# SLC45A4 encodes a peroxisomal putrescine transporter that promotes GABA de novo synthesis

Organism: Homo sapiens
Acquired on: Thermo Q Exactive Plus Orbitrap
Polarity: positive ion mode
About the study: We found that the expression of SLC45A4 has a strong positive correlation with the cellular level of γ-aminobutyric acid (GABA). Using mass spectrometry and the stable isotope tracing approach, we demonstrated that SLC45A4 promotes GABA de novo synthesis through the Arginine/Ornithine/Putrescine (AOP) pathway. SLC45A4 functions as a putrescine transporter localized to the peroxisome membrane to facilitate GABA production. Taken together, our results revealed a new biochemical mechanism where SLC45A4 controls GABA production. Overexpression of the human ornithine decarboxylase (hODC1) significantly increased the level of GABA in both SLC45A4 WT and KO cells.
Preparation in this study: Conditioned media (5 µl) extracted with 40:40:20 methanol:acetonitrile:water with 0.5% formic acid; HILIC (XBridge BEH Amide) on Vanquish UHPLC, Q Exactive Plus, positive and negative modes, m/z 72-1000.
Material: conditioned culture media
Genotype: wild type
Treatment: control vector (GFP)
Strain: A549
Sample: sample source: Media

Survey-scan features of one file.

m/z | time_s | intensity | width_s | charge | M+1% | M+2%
225.052 | 114 | 3.9e5 | 17 | - | - | -
294.155 | 114 | 3.2e5 | 92 | - | - | -
193.144 | 116 | 6.0e5 | 17 | 1 | 11 | -
242.079 | 116 | 5.2e5 | 18 | - | - | -
244.094 | 116 | 4.0e5 | 20 | - | - | -
117.103 | 116 | 3.3e5 | 15 | - | - | -
227.068 | 116 | 3.2e5 | 19 | - | - | -
210.170 | 116 | 2.2e5 | 18 | - | - | -
251.185 | 116 | 4.2e5 | 223 | - | - | -
114.092 | 117 | 7.5e5 | 12 | 1 | 7 | -
277.128 | 117 | 4.9e5 | 92 | - | - | -
208.170 | 117 | 4.3e5 | 19 | 1 | 14 | -
219.134 | 117 | 2.7e5 | 6 | - | - | -
204.052 | 118 | 2.4e5 | 6 | - | - | -
203.068 | 118 | 4.7e5 | 4 | 1 | 8 | -
244.264 | 119 | 3.3e5 | 4 | 1 | 16 | -
263.160 | 119 | 3.3e5 | 5 | - | - | -
307.186 | 119 | 2.4e5 | 4 | - | - | -
310.201 | 119 | 6.5e5 | 6 | 1 | 26 | -
230.248 | 119 | 2.3e5 | 4 | - | - | -
169.134 | 119 | 2.2e6 | 4 | 1 | 10 | -
298.097 | 119 | 8.3e5 | 4 | 1 | 11 | -
291.116 | 119 | 3.0e5 | 4 | 1 | 15 | -
309.127 | 120 | 1.0e7 | 4 | 1 | 17 | 4
300.202 | 120 | 1.4e6 | 4 | 1 | 13 | -
256.175 | 120 | 1.3e6 | 5 | 1 | 11 | -
344.228 | 120 | 1.1e6 | 4 | 1 | 15 | -
123.056 | 120 | 9.7e5 | 4 | 1 | 8 | -
130.159 | 120 | 9.3e5 | 4 | 1 | 9 | -
388.254 | 120 | 8.3e5 | 5 | 1 | 19 | -
432.280 | 120 | 7.0e5 | 4 | 1 | 21 | -
476.307 | 120 | 6.3e5 | 4 | 1 | 20 | -
520.333 | 120 | 5.3e5 | 5 | 1 | 29 | -
496.340 | 120 | 4.8e5 | 4 | 1 | 27 | -
564.359 | 120 | 4.2e5 | 4 | 1 | 28 | -
608.385 | 120 | 3.6e5 | 4 | 1 | 26 | -
205.147 | 120 | 3.3e5 | 4 | - | - | -
524.371 | 120 | 3.1e5 | 4 | 1 | 30 | -
560.328 | 120 | 3.0e5 | 4 | 1 | 29 | -
283.175 | 120 | 2.9e5 | 4 | - | - | -
604.354 | 120 | 2.9e5 | 4 | 1 | 28 | -
516.302 | 120 | 2.7e5 | 4 | 1 | 21 | -
648.380 | 120 | 2.4e5 | 5 | 1 | 34 | -
156.138 | 120 | 2.2e5 | 5 | - | - | -
195.123 | 120 | 3.0e6 | 225 | 1 | 9 | 1
239.149 | 120 | 1.3e6 | 5 | 1 | 10 | -
331.109 | 120 | 8.5e5 | 4 | 1 | 16 | -
367.180 | 120 | 5.6e5 | 4 | 1 | 18 | -
212.149 | 120 | 5.5e5 | 18 | 1 | 7 | -
202.084 | 120 | 2.8e5 | 8 | - | - | -
217.104 | 121 | 4.8e5 | 18 | - | - | -
107.967 | 122 | 2.4e5 | 16 | - | - | -
202.180 | 123 | 7.8e5 | 6 | 1 | 11 | -
173.078 | 123 | 5.0e5 | 67 | 1 | 7 | -
554.906 | 123 | 5.7e5 | 2 | 1 | 19 | -
571.932 | 123 | 3.9e5 | 2 | 1 | 16 | -
146.165 | 125 | 1.4e6 | 61 | - | - | -
152.203 | 126 | 3.3e5 | 61 | - | - | -
140.002 | 127 | 4.5e5 | 72 | - | - | -
554.906 | 132 | 9.9e5 | 2 | 1 | 17 | -
571.932 | 132 | 7.0e5 | 2 | 1 | 18 | -
537.879 | 132 | 2.6e5 | 2 | - | - | -
571.932 | 139 | 4.4e5 | 2 | - | - | -
200.023 | 139 | 2.8e5 | 69 | - | - | -
170.081 | 139 | 5.5e6 | 9 | 1 | 9 | 1
152.071 | 139 | 3.1e5 | 9 | - | - | -
241.050 | 139 | 2.2e5 | 69 | - | - | -
554.906 | 147 | 5.1e5 | 5 | 1 | 23 | -
571.932 | 147 | 3.8e5 | 5 | 1 | 20 | -
168.066 | 152 | 6.8e5 | 9 | 1 | 9 | -
150.055 | 152 | 2.3e5 | 9 | - | - | -
136.062 | 153 | 1.2e6 | 9 | 1 | 6 | -
554.906 | 159 | 5.0e5 | 2 | - | - | -
174.055 | 159 | 2.8e5 | 11 | - | - | -
554.906 | 164 | 9.8e5 | 4 | 1 | 19 | 4
571.932 | 164 | 7.2e5 | 4 | 1 | 20 | -
537.878 | 164 | 2.9e5 | 4 | - | - | -
137.046 | 166 | 3.5e5 | 9 | - | - | -
114.067 | 169 | 2.9e5 | 9 | - | - | -
554.906 | 173 | 5.6e5 | 2 | 1 | 19 | -
571.932 | 173 | 4.3e5 | 2 | 1 | 20 | -
554.906 | 177 | 6.3e5 | 2 | - | - | -
571.932 | 177 | 4.6e5 | 2 | 1 | 21 | -
129.077 | 186 | 2.4e5 | 7 | - | - | -
554.906 | 187 | 1.0e6 | 1 | 1 | 18 | -
571.932 | 187 | 7.7e5 | 1 | 1 | 20 | -
537.879 | 187 | 2.9e5 | 1 | - | - | -
713.067 | 193 | 8.6e5 | 20 | - | - | -
711.070 | 197 | 7.0e5 | 20 | 1 | 14 | -
709.073 | 197 | 3.4e5 | 21 | - | - | -
715.064 | 197 | 6.7e5 | 19 | 1 | 10 | 54
554.906 | 198 | 3.0e5 | 3 | - | - | -
571.932 | 198 | 2.5e5 | 3 | 1 | 20 | -
138.030 | 204 | 2.4e5 | 23 | - | - | -
186.062 | 205 | 6.5e5 | 23 | - | - | -
112.051 | 205 | 1.1e6 | 25 | 1 | 4 | -
231.063 | 205 | 5.9e5 | 15 | 1 | 10 | -
204.052 | 206 | 3.8e5 | 11 | - | - | -
203.068 | 207 | 2.2e5 | 9 | - | - | -
89.035 | 207 | 9.4e5 | 25 | - | - | -
205.097 | 208 | 1.3e6 | 9 | 1 | 13 | -
188.071 | 208 | 4.9e5 | 10 | 1 | 20 | -
129.077 | 208 | 2.3e5 | 24 | - | - | -
137.046 | 208 | 2.2e5 | 20 | - | - | -
554.906 | 210 | 9.2e5 | 4 | 1 | 18 | -
571.932 | 210 | 6.6e5 | 4 | 1 | 19 | -
537.879 | 210 | 2.7e5 | 4 | 1 | 16 | -
159.092 | 210 | 4.1e5 | 10 | 1 | 10 | -
554.906 | 215 | 1.5e6 | 1 | 1 | 18 | 5
571.932 | 215 | 1.1e6 | 1 | 1 | 18 | 5
537.878 | 215 | 4.1e5 | 1 | 1 | 22 | -
578.906 | 215 | 3.1e5 | 1 | 1 | 22 | -
552.910 | 215 | 2.7e5 | 1 | - | - | -
554.906 | 220 | 6.2e6 | 2 | 1 | 18 | 4
571.932 | 220 | 4.6e6 | 2 | 1 | 20 | 4
537.878 | 220 | 1.8e6 | 2 | 1 | 18 | 4
578.906 | 220 | 1.3e6 | 2 | 1 | 24 | -
552.910 | 220 | 1.2e6 | 1 | 1 | 17 | -
569.937 | 220 | 8.9e5 | 2 | 1 | 16 | -
597.912 | 220 | 4.8e5 | 2 | 1 | 20 | -
614.939 | 220 | 4.4e5 | 1 | 1 | 24 | -
535.883 | 220 | 2.9e5 | 2 | - | - | -
576.910 | 220 | 2.6e5 | 1 | - | - | -
120.081 | 222 | 1.5e6 | 15 | 1 | 9 | -
166.086 | 223 | 6.3e6 | 15 | 1 | 10 | -
173.078 | 230 | 4.9e5 | 39 | 1 | 7 | -
199.001 | 234 | 2.9e6 | 31 | - | - | -
104.993 | 234 | 3.9e5 | 29 | - | - | -
200.997 | 236 | 1.1e6 | 31 | - | - | -
555.908 | 239 | 4.4e5 | 10 | - | - | -
132.102 | 240 | 1.7e7 | 14 | 1 | 7 | 1
86.097 | 240 | 2.7e6 | 15 | 1 | 6 | -
419.275 | 241 | 6.6e5 | 7 | 1 | 21 | -
88.051 | 243 | 8.0e6 | 11 | 1 | 2 | -
554.906 | 245 | 5.1e6 | 2 | 1 | 18 | 5
571.932 | 245 | 3.8e6 | 2 | 1 | 19 | 4
537.878 | 245 | 1.4e6 | 2 | 1 | 17 | -
578.906 | 245 | 1.1e6 | 1 | 1 | 19 | 4
552.910 | 245 | 9.5e5 | 1 | 1 | 19 | -
569.937 | 245 | 6.8e5 | 2 | 1 | 18 | -
540.890 | 245 | 6.0e5 | 2 | 1 | 18 | -
597.912 | 245 | 4.9e5 | 2 | 1 | 21 | -
557.917 | 245 | 4.4e5 | 2 | 1 | 19 | -
614.938 | 245 | 4.0e5 | 2 | - | - | -
535.883 | 245 | 2.7e5 | 2 | - | - | -
614.938 | 251 | 3.1e5 | 2 | 1 | 20 | -
554.905 | 251 | 2.5e6 | 2 | 1 | 17 | -
571.932 | 251 | 1.9e6 | 2 | 1 | 19 | 4
537.878 | 251 | 6.7e5 | 2 | - | - | -
540.890 | 251 | 6.6e5 | 4 | 1 | 17 | -
557.916 | 251 | 5.0e5 | 4 | 1 | 16 | -
578.905 | 251 | 4.9e5 | 4 | 1 | 21 | -
552.910 | 251 | 4.2e5 | 4 | 1 | 19 | -
569.937 | 251 | 3.3e5 | 2 | 1 | 19 | -
597.912 | 251 | 3.2e5 | 3 | 1 | 16 | -
600.922 | 251 | 2.4e5 | 4 | 1 | 20 | -
583.896 | 251 | 2.3e5 | 4 | - | - | -
383.204 | 253 | 3.1e6 | 29 | - | - | -
104.107 | 255 | 5.6e7 | 6 | 1 | 0 | -
105.111 | 255 | 3.1e6 | 6 | 1 | 2 | -
365.136 | 255 | 5.3e5 | 26 | 1 | 22 | -
299.110 | 255 | 3.4e5 | 26 | - | - | -
75.056 | 258 | 7.9e5 | 62 | - | - | -
261.110 | 260 | 4.1e5 | 28 | - | - | -
384.207 | 263 | 6.3e5 | 29 | - | - | -
554.906 | 264 | 9.3e5 | 3 | 1 | 15 | -
571.932 | 264 | 7.4e5 | 3 | - | - | -
540.890 | 264 | 6.1e5 | 3 | - | - | -
557.916 | 264 | 4.4e5 | 3 | - | - | -
537.878 | 264 | 3.2e5 | 2 | - | - | -
102.067 | 265 | 2.3e5 | 159 | - | - | -
257.099 | 265 | 2.6e5 | 40 | - | - | -
492.317 | 266 | 3.3e5 | 14 | 1 | 25 | -
146.165 | 267 | 1.9e6 | 30 | - | - | -
152.203 | 267 | 4.5e5 | 30 | - | - | -
314.181 | 269 | 2.3e5 | 16 | - | - | -
118.123 | 270 | 4.3e5 | 121 | - | - | -
332.149 | 270 | 3.5e5 | 41 | - | - | -
239.128 | 270 | 2.7e5 | 32 | 1 | 14 | -
132.102 | 270 | 2.3e7 | 14 | 1 | 7 | -
86.097 | 270 | 5.5e6 | 14 | 1 | 6 | -
154.072 | 270 | 6.7e5 | 100 | - | - | -
202.084 | 272 | 2.3e5 | 72 | - | - | -
270.155 | 273 | 4.7e5 | 7 | 1 | 10 | -
557.916 | 273 | 5.2e5 | 4 | - | - | -
335.106 | 274 | 1.1e7 | 8 | 1 | 18 | 5
554.906 | 275 | 3.1e6 | 4 | 1 | 18 | 4
571.932 | 275 | 2.4e6 | 4 | 1 | 18 | 4
537.878 | 275 | 7.7e5 | 4 | 1 | 18 | -
540.890 | 275 | 6.9e5 | 4 | - | - | -
578.905 | 275 | 6.1e5 | 4 | 1 | 23 | -
552.910 | 275 | 5.6e5 | 4 | 1 | 15 | -
569.937 | 275 | 4.6e5 | 4 | 1 | 18 | -
357.088 | 276 | 3.3e5 | 8 | 1 | 19 | -
554.905 | 281 | 2.9e6 | 1 | 1 | 19 | -
571.932 | 281 | 2.1e6 | 1 | 1 | 18 | -
537.878 | 281 | 8.0e5 | 1 | 1 | 18 | -
578.905 | 281 | 6.0e5 | 1 | - | - | -
552.910 | 281 | 5.5e5 | 1 | - | - | -
569.937 | 281 | 3.9e5 | 1 | - | - | -
